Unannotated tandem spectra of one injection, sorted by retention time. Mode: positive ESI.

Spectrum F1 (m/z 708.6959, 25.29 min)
MZ:
345.1848; 409.4458; 411.3320; 435.3389; 469.5458; 567.3028; 594.5201; 608.6640; 621.5958; 632.6407; 650.6422; 652.4830; 653.7006; 674.4595; 690.6923; 691.6712
abundance:
2; 2; 2; 4; 2; 5; 3; 2; 3; 69; 100; 4; 3; 2; 6; 9

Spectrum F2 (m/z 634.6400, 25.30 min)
MZ:
252.2685; 253.2718; 254.2752; 264.2686; 265.2719; 266.2743; 282.2789; 283.2824; 284.2850; 368.3886; 369.3918; 616.6364; 634.6395
abundance:
10; 11; 3; 73; 100; 30; 18; 24; 7; 5; 3; 11; 5

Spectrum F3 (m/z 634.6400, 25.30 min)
MZ:
264.2896; 265.2798; 266.2740; 282.2797; 283.2953; 284.2924; 368.4245; 369.4106; 370.3838; 603.7097; 604.6880; 614.7498; 615.8179; 616.6921
abundance:
36; 49; 20; 4; 5; 2; 3; 4; 2; 3; 15; 2; 20; 100

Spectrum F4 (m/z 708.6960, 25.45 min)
MZ:
301.3382; 311.3095; 323.1431; 341.2426; 361.3273; 397.3804; 421.2533; 426.3956; 431.3716; 438.4584; 443.3961; 455.1978; 480.5083; 488.3776; 519.5109; 534.2626; 539.5526; 579.3661; 581.5219; 582.5214; 597.7293; 618.6470; 622.1176; 623.4173; 624.4661; 627.4050; 632.7717; 648.2756; 649.0432; 650.6610; 651.7091; 653.3950; 663.5447; 673.6498; 690.5271; 691.5294
abundance:
5; 6; 37; 100; 6; 8; 5; 12; 8; 7; 6; 5; 5; 5; 13; 10; 4; 5; 6; 4; 10; 6; 6; 23; 8; 9; 50; 5; 5; 74; 12; 8; 11; 32; 73; 53

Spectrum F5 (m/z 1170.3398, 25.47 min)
MZ:
450.6784; 644.5789; 785.8620; 837.2417; 889.5574; 916.9137; 1004.7124; 1041.2427; 1068.9608; 1083.9235; 1086.5994; 1111.1201; 1113.3951; 1146.1581; 1153.1779
abundance:
7; 7; 7; 51; 23; 6; 21; 20; 30; 20; 18; 12; 39; 9; 100

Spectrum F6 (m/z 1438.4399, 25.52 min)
MZ:
778.6588; 813.4438; 836.8131; 839.3909; 848.7334; 867.5398; 869.5684; 1042.5592; 1070.1195; 1080.0635; 1081.2972; 1125.8005; 1138.0586; 1143.0095; 1173.8585; 1206.2433; 1211.1117; 1214.0709; 1254.1626; 1267.3044; 1269.0463; 1298.3026; 1325.0138; 1327.0638; 1352.9697; 1353.9333; 1362.2288; 1371.9724; 1373.3135; 1376.2987; 1378.1830; 1379.3917; 1382.2971; 1402.5863; 1418.3060; 1421.0183
abundance:
24; 21; 8; 8; 31; 22; 31; 38; 6; 28; 14; 14; 9; 32; 14; 23; 34; 17; 18; 11; 45; 17; 31; 5; 14; 100; 12; 28; 21; 52; 29; 38; 35; 13; 30; 99

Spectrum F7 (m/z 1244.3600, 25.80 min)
MZ:
758.4230; 818.5426; 823.7241; 833.8018; 874.5098; 1020.0901; 1127.5594; 1150.7202; 1159.8853; 1161.0457; 1185.0546; 1185.9769; 1199.3232; 1209.0112; 1213.8889; 1215.7648; 1226.9910; 1228.1293; 1231.9130
abundance:
32; 24; 14; 21; 10; 13; 26; 21; 13; 10; 12; 13; 23; 20; 10; 18; 100; 79; 18

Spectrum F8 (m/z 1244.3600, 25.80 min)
MZ:
283.3237; 547.9974; 756.0546; 819.8696; 834.4603; 861.6293; 897.0214; 943.9682; 1084.2634; 1104.7275; 1105.8920; 1111.7672; 1114.0284; 1117.0571; 1128.6826; 1147.9119; 1159.8169; 1162.1571; 1162.7631; 1183.9995; 1184.8844; 1185.8752; 1207.6024; 1208.3044; 1226.1885; 1227.1843
abundance:
3; 13; 3; 11; 9; 5; 2; 10; 4; 4; 27; 10; 10; 2; 13; 19; 13; 4; 14; 16; 3; 5; 16; 4; 100; 25

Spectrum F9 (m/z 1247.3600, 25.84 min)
MZ:
403.4053; 798.8075; 817.7416; 854.8771; 867.4170; 880.6963; 1000.7153; 1017.2954; 1051.1642; 1091.3105; 1102.3054; 1105.1202; 1107.6754; 1113.4972; 1115.7294; 1126.2820; 1134.8744; 1135.8430; 1151.2278; 1164.6295; 1185.4989; 1187.1385; 1188.9381; 1189.9565; 1192.4241; 1208.7998; 1210.1615; 1210.9708; 1216.1635; 1228.9886; 1230.0773
abundance:
14; 10; 24; 16; 27; 27; 18; 41; 28; 27; 46; 31; 59; 20; 17; 21; 90; 44; 25; 49; 38; 74; 49; 31; 17; 100; 42; 59; 21; 94; 38

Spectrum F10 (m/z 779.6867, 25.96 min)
MZ:
480.4827; 508.5388; 603.6661; 654.6392; 655.5978; 719.6140; 721.5615; 732.5573; 743.9930; 744.7259; 761.0436; 761.6787; 762.5614; 763.4564; 764.4544
abundance:
4; 3; 3; 9; 26; 4; 11; 12; 18; 100; 3; 15; 45; 5; 2

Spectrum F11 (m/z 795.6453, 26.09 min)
MZ:
303.2758; 491.3897; 493.4030; 513.3928; 514.3950; 515.4129; 516.4198; 519.3940; 539.4200; 541.3958; 542.4240; 567.4313; 569.4758; 573.4372; 595.4731; 596.5125; 597.4703; 601.5673; 623.4966; 624.5106; 736.5616; 777.6685; 795.6516
abundance:
1; 2; 3; 17; 2; 30; 4; 2; 1; 16; 2; 2; 1; 2; 19; 2; 2; 3; 22; 3; 1; 1; 100

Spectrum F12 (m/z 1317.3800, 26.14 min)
MZ:
638.6416; 938.3655; 951.9214; 997.8239; 1011.0781; 1027.8289; 1056.7529; 1130.2880; 1147.1140; 1174.4318; 1175.6324; 1185.3038; 1189.2196; 1197.2921; 1200.9771; 1214.6171; 1219.1770; 1230.3661; 1231.8289; 1259.1576; 1293.0579; 1298.9309; 1300.0223
abundance:
14; 13; 18; 14; 20; 19; 31; 13; 40; 48; 22; 8; 17; 10; 11; 30; 33; 33; 18; 58; 52; 28; 100

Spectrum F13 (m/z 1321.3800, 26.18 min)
MZ:
460.1312; 804.7050; 973.5205; 980.6708; 1069.6272; 1107.8864; 1160.1836; 1171.5526; 1205.6593; 1239.8466; 1262.3959; 1264.1398; 1265.7347; 1267.2334; 1282.0614; 1283.0520; 1291.3444; 1293.4061; 1303.6158
abundance:
19; 55; 21; 25; 38; 49; 13; 44; 21; 33; 37; 81; 28; 83; 56; 45; 73; 10; 100

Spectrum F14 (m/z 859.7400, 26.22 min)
MZ:
90.0726; 134.9234; 156.1307; 184.0733; 184.9244; 188.0608; 237.1056; 321.2786; 329.1395; 518.3959; 543.2175; 562.0357; 579.4417; 598.7777; 722.4521; 769.2485; 781.5606
abundance:
5; 5; 5; 100; 6; 5; 6; 6; 6; 6; 5; 6; 8; 5; 6; 6; 23

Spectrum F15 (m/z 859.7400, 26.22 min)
MZ:
184.1130; 491.4263; 531.6185; 553.5344; 559.6561; 563.6473; 579.5497; 580.5344; 581.4660; 582.6467; 583.5743; 589.5605; 597.7422; 601.5323; 603.5765; 604.7240; 605.5072; 607.4799; 617.6900; 618.5956; 619.5739; 620.5118; 635.6307; 713.7939; 774.8262; 781.6822; 785.8617; 794.5841; 799.7166; 800.5847; 801.6542; 817.7716; 824.7129; 841.7159; 842.8992; 850.3640
abundance:
21; 8; 21; 11; 10; 12; 61; 13; 86; 26; 26; 19; 9; 9; 13; 10; 16; 15; 36; 16; 63; 25; 8; 8; 13; 23; 15; 12; 100; 12; 25; 38; 12; 47; 15; 9

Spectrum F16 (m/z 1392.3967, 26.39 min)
MZ:
409.4136; 528.5476; 759.6932; 899.8558; 960.6559; 973.7897; 986.8104; 1042.4696; 1110.9674; 1219.8193; 1261.1218; 1279.9200; 1308.9963; 1319.9816; 1328.2397; 1331.4606; 1336.4950; 1362.9683; 1374.9698
abundance:
19; 35; 95; 36; 62; 67; 30; 26; 32; 27; 35; 56; 51; 16; 65; 24; 72; 42; 100

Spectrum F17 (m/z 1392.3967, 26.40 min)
MZ:
358.2262; 398.2643; 727.8077; 898.7146; 1044.7333; 1112.7701; 1128.0720; 1139.6554; 1159.8762; 1261.4531; 1277.8804; 1307.8164; 1321.3444; 1327.0485; 1331.2266; 1331.8854; 1332.5983; 1348.8906; 1356.2205; 1371.3695; 1373.0645; 1374.0475; 1374.9604
abundance:
20; 13; 28; 42; 50; 75; 29; 36; 12; 14; 37; 21; 12; 38; 29; 59; 51; 28; 100; 27; 83; 44; 25

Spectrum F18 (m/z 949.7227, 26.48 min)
MZ:
351.1852; 599.4771; 619.4669; 621.4791; 622.4638; 645.4937; 646.4745; 647.4907; 667.4800; 669.4895; 670.4700; 671.4724; 949.7320
abundance:
2; 2; 2; 37; 6; 22; 5; 2; 3; 43; 9; 4; 100

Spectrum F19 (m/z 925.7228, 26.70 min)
MZ:
327.1981; 595.4467; 599.4819; 621.5020; 622.4830; 623.4930; 643.4480; 645.4761; 646.4962; 647.4983; 648.5132; 669.5743; 925.7319
abundance:
1; 1; 3; 37; 7; 3; 5; 48; 10; 5; 1; 1; 100

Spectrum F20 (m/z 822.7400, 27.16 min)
MZ:
521.5297; 522.5190; 523.4896; 524.4969; 525.4832; 547.5126; 548.5069; 549.5010; 550.5333; 551.5425; 575.5107; 576.5582; 577.5428; 578.6248; 579.6100; 603.5876; 604.6091; 605.5759; 787.8621; 805.7444
abundance:
31; 100; 100; 28; 28; 6; 24; 28; 11; 12; 6; 21; 30; 2; 3; 8; 38; 56; 3; 36

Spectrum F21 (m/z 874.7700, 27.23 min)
MZ:
573.5491; 574.5736; 575.5481; 576.5845; 577.5573; 578.5733; 579.5599; 599.6843; 600.6027; 601.5840; 602.6047; 603.5815; 839.8921; 857.0710; 857.8582
abundance:
3; 11; 22; 35; 35; 2; 2; 8; 23; 29; 11; 13; 7; 16; 100

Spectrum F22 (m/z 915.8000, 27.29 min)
MZ:
453.4021; 500.8633; 545.2936; 567.2971; 575.5315; 585.7586; 586.6714; 587.7673; 588.7231; 592.5775; 597.6215; 599.6107; 604.6248; 609.7495; 611.6385; 612.5993; 624.9553; 625.7512; 632.6021; 633.5485; 634.6754; 635.5379; 645.5899; 647.6069; 659.6447; 660.6713; 673.5360; 686.6517; 701.7248; 855.7664; 869.5964; 880.9750; 883.0355; 898.1273; 898.8385; 906.0599
abundance:
17; 32; 19; 24; 33; 34; 66; 67; 18; 29; 47; 80; 19; 40; 100; 20; 24; 37; 20; 63; 27; 46; 22; 65; 37; 23; 49; 38; 17; 95; 20; 31; 59; 89; 65; 31

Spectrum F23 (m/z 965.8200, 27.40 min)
MZ:
268.1661; 364.2139; 551.4529; 575.5161; 590.7518; 597.5396; 601.6628; 603.5054; 644.5503; 661.4082; 666.6166; 681.7041; 684.3901; 685.9929; 686.7441; 695.5193; 708.2265; 709.5112; 714.7948; 719.5529; 823.7545; 829.8876; 851.7167; 863.6092; 877.7917; 878.9086; 880.8959; 904.7304; 905.8209; 907.7501; 909.1457; 919.9759; 930.9207; 946.7411; 947.8878; 949.0033
abundance:
3; 3; 5; 3; 3; 11; 7; 6; 7; 7; 7; 3; 4; 7; 6; 6; 3; 4; 3; 4; 5; 5; 7; 3; 4; 3; 55; 18; 100; 17; 4; 3; 3; 7; 36; 14

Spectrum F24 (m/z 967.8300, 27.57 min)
MZ:
577.6793; 589.6916; 598.7031; 603.6116; 636.8184; 639.5970; 640.6328; 671.6884; 680.8045; 684.2131; 685.5170; 686.8478; 688.6408; 704.9927; 710.6513; 712.4198; 714.7014; 805.1584; 806.1555; 807.0599; 824.6966; 834.8625; 835.6308; 853.8688; 872.0776; 879.9720; 882.8237; 894.0663; 906.9005; 907.9240; 908.9719; 909.9683; 931.9685; 949.4268; 950.0528; 950.8668
abundance:
10; 22; 16; 14; 15; 41; 46; 68; 11; 12; 32; 24; 16; 14; 35; 21; 10; 21; 10; 19; 12; 23; 26; 17; 12; 23; 35; 13; 13; 100; 17; 29; 14; 45; 90; 10

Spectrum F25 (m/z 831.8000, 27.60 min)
MZ:
523.4762; 524.4896; 525.4706; 549.5526; 570.6082; 571.5803; 572.5433; 575.4674; 603.5409; 814.8122
abundance:
12; 37; 34; 3; 23; 91; 100; 2; 3; 10

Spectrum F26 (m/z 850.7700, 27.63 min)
MZ:
549.5661; 550.5764; 551.5623; 552.5776; 553.5687; 575.5721; 576.5762; 577.5739; 578.5738; 579.6094; 603.6590; 604.6137; 605.6112; 833.8222
abundance:
32; 100; 98; 6; 7; 10; 38; 56; 21; 27; 7; 29; 43; 32

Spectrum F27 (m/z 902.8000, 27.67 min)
MZ:
601.4827; 602.5193; 603.4920; 604.5161; 605.5201; 867.7498; 884.9772; 885.7780
abundance:
29; 95; 100; 40; 39; 11; 14; 78

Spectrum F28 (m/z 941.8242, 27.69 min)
MZ:
579.6046; 605.8686; 627.8348; 646.8470; 659.6312; 660.6848; 671.6137; 686.7607; 689.8755; 773.6232; 777.9103; 882.1600; 886.9017; 905.6550; 923.8580; 924.9075; 941.8165
abundance:
3; 6; 7; 7; 7; 8; 2; 10; 3; 5; 1; 10; 4; 3; 46; 24; 100

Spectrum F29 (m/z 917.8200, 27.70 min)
MZ:
373.4583; 441.4515; 550.7704; 577.5208; 601.6545; 607.0280; 607.9404; 618.9861; 621.4272; 634.6348; 635.4594; 637.8044; 645.9264; 648.6339; 661.0259; 661.7435; 662.8440; 663.5990; 745.8351; 746.6096; 783.7822; 785.7010; 789.5743; 813.7819; 829.0756; 831.1727; 857.5748; 860.0183; 873.1108; 899.8822; 900.8788
abundance:
11; 9; 19; 10; 14; 38; 18; 34; 17; 12; 19; 28; 8; 47; 29; 78; 36; 13; 14; 36; 8; 17; 15; 16; 26; 8; 24; 68; 17; 100; 28

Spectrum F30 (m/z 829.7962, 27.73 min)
MZ:
95.0851; 109.1009; 123.1169; 135.1169; 225.2213; 254.2857; 272.2960; 299.2586; 523.4717; 570.5464
abundance:
6; 4; 3; 2; 10; 2; 7; 2; 44; 100

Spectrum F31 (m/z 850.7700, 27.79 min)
MZ:
549.5448; 550.5470; 551.5920; 552.5660; 553.5646; 575.5837; 576.5734; 577.5648; 578.5556; 579.6348; 604.6504; 605.6251; 815.8558; 833.8569
abundance:
4; 12; 33; 75; 77; 25; 80; 100; 7; 6; 3; 4; 4; 10

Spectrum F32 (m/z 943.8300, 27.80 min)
MZ:
255.2281; 264.2870; 537.7762; 574.3117; 576.5981; 611.8492; 613.6244; 614.6438; 615.6655; 628.6279; 639.6093; 640.8059; 645.6884; 647.6237; 648.4373; 660.5989; 661.5081; 662.8969; 664.7314; 673.4928; 674.5234; 686.5464; 687.7624; 710.0345; 743.4643; 803.8524; 839.5350; 855.6385; 880.6307; 883.9208; 885.7059; 897.8796; 901.8820; 908.0475; 909.9122; 925.7766
abundance:
6; 14; 6; 4; 12; 4; 19; 15; 26; 3; 13; 5; 5; 5; 3; 9; 41; 13; 4; 12; 10; 4; 16; 3; 3; 5; 3; 6; 7; 16; 6; 3; 6; 10; 9; 100

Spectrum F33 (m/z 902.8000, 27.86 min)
MZ:
577.5712; 578.5239; 579.5048; 599.5229; 600.4977; 601.5136; 602.5563; 603.5518; 604.5557; 605.5739; 606.5571; 607.5582; 627.5876; 628.5497; 629.5661; 867.7283; 884.7739; 885.7953
abundance:
5; 10; 8; 4; 12; 22; 35; 42; 24; 23; 5; 5; 3; 11; 12; 13; 8; 100

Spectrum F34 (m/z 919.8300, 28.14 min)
MZ:
309.3490; 391.2574; 577.9851; 599.7245; 600.7180; 603.8041; 617.5549; 629.4975; 636.6932; 638.6226; 648.7979; 719.5634; 833.8691; 859.7634; 862.0444; 901.1720; 902.0833; 902.7596
abundance:
34; 29; 46; 28; 14; 11; 13; 18; 100; 19; 30; 47; 18; 7; 31; 28; 81; 26

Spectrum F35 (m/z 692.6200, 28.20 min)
MZ:
191.2086; 309.2738; 368.1367; 369.3592; 370.3742; 371.3407; 404.1600; 506.6167; 675.6829
abundance:
4; 2; 3; 45; 100; 77; 2; 2; 40

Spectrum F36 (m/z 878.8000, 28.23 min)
MZ:
576.5456; 577.5414; 578.5272; 579.4971; 580.5428; 581.5067; 603.5358; 604.5117; 605.5161; 861.0903; 861.7751
abundance:
6; 34; 94; 100; 8; 6; 15; 49; 63; 2; 22

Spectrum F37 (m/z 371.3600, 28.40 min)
MZ:
135.0961; 136.0868; 147.1261; 148.1172; 149.1008; 150.1302; 161.1429; 162.1228; 163.1029; 175.1415; 176.1267; 189.1364; 190.1505; 203.1633; 204.1806; 205.2002; 215.1698; 216.1878; 217.2554; 218.1840; 220.2010; 230.1767; 234.2199; 243.2110; 244.1968; 245.2048; 248.3101; 258.2419; 259.2208; 260.2246; 261.2320; 274.2391; 275.3121; 287.2601; 288.2446; 289.2724
abundance:
33; 26; 32; 33; 31; 27; 35; 41; 25; 32; 27; 26; 37; 33; 45; 29; 28; 52; 27; 23; 27; 36; 45; 40; 100; 38; 26; 58; 46; 76; 28; 43; 23; 24; 49; 23

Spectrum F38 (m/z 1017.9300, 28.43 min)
MZ:
243.1772; 259.2332; 287.2390; 369.3384; 493.4875; 565.4891; 647.6130; 649.6174; 661.6451; 729.7462; 737.7708
abundance:
2; 2; 2; 100; 7; 7; 23; 52; 2; 4; 4

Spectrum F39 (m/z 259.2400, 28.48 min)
MZ:
81.0859; 93.1168; 95.0888; 97.1253; 105.0661; 107.0763; 109.0854; 119.1190; 121.1002; 123.1540; 133.1150; 135.1111; 137.1616; 147.1221; 149.1564; 151.1535; 161.1742; 162.2004; 163.1718; 175.1691; 176.1559; 177.1871; 189.1418; 203.1982; 217.2358; 231.2357
abundance:
8; 2; 19; 3; 7; 12; 12; 16; 13; 7; 41; 13; 7; 79; 30; 8; 33; 4; 28; 35; 4; 23; 44; 100; 15; 16

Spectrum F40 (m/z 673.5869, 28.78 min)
MZ:
303.1988; 304.1848; 305.1878; 673.5776
abundance:
64; 38; 8; 100

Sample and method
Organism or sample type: Homo sapiens
Acquired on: LTQ Velos ETD
Method: LC-MS/MS lipidomics positive mode
Clinical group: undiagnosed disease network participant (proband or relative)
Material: blood plasma
Dataset: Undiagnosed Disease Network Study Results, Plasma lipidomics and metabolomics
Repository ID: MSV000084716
